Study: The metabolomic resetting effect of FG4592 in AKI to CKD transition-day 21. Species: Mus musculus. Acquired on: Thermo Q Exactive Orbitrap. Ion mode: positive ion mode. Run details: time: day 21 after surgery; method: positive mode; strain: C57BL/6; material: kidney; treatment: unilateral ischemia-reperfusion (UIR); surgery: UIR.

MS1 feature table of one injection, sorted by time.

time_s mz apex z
273 99.0 2.8e5 -
273 169.1 2.7e5 -
273 120.1 2.4e5 -
273 155.1 2.1e5 -
273 339.1 2.0e5 -
275 116.1 1.1e6 -
275 160.0 8.9e5 1
275 153.0 7.0e5 -
275 138.1 4.9e5 -
275 131.1 3.3e5 -
275 229.2 3.3e5 -
275 115.1 2.6e5 -
275 179.1 2.3e5 -
277 129.1 6.4e5 -
277 107.1 5.0e5 -
277 185.1 2.0e5 -
278 199.2 1.0e6 -
278 262.2 5.8e5 1
280 145.1 2.2e6 -
280 144.1 8.9e5 -
281 107.1 4.7e5 -
281 229.2 3.7e5 -
281 187.1 3.2e5 -
283 123.1 1.6e6 -
283 104.1 1.1e6 -
283 196.1 7.6e5 -
283 153.0 6.4e5 -
283 99.1 4.3e5 -
283 142.1 2.6e5 -
283 154.1 2.4e5 -
283 135.1 2.3e5 -
284 136.1 1.7e6 -
284 153.1 4.3e5 -
286 145.0 2.4e6 1
286 155.0 6.8e5 -
286 160.0 6.7e5 1
286 119.1 5.6e5 -
286 169.1 2.7e5 -
286 152.1 2.5e5 -
286 112.1 2.4e5 -
286 242.1 2.0e5 -
287 232.1 2.9e6 -
287 127.0 2.1e6 -
287 224.1 1.2e6 1
287 129.1 6.4e5 -
287 115.0 4.7e5 -
287 138.1 4.7e5 -
287 455.1 3.7e5 -
287 137.1 3.6e5 -
287 121.1 3.4e5 -
287 229.2 3.3e5 -
287 139.1 2.8e5 -
287 179.1 2.3e5 -
287 168.1 2.0e5 -
289 201.0 3.9e5 -
289 130.0 2.5e5 -
289 120.1 2.4e5 -
289 204.1 1.8e5 -
290 325.2 1.1e6 -
290 199.2 9.7e5 -
290 301.1 7.1e5 -
290 362.1 6.7e5 -
290 107.1 4.8e5 -
290 166.1 4.7e5 -
290 160.1 3.4e5 -
290 125.1 2.3e5 -
290 185.1 2.1e5 -
292 160.0 6.7e5 -
293 138.1 4.9e5 -
293 117.1 2.1e5 -
295 190.1 5.4e5 -
295 153.1 3.0e5 -
296 155.0 1.0e6 -
296 218.1 6.3e5 -
296 83.1 6.0e5 -
296 300.1 3.9e5 -
296 206.1 3.7e5 -
296 153.1 3.2e5 -
296 179.1 2.6e5 -
296 133.1 2.3e5 -
298 171.1 2.1e6 1
298 145.0 2.0e6 -
298 233.1 1.7e6 1
298 129.1 5.8e5 -
298 140.1 3.4e5 -
298 140.0 3.1e5 -
298 121.1 2.8e5 -
298 142.1 2.4e5 -
298 211.1 2.4e5 -
298 202.1 2.0e5 -
298 168.1 1.9e5 -
299 287.2 5.8e5 1
299 378.1 4.3e5 -
299 84.1 2.1e5 -
301 128.1 1.1e6 -
301 158.1 4.5e5 -
301 110.1 2.9e5 -
302 144.1 7.4e5 -
302 155.1 2.5e5 -
302 156.1 1.9e5 -
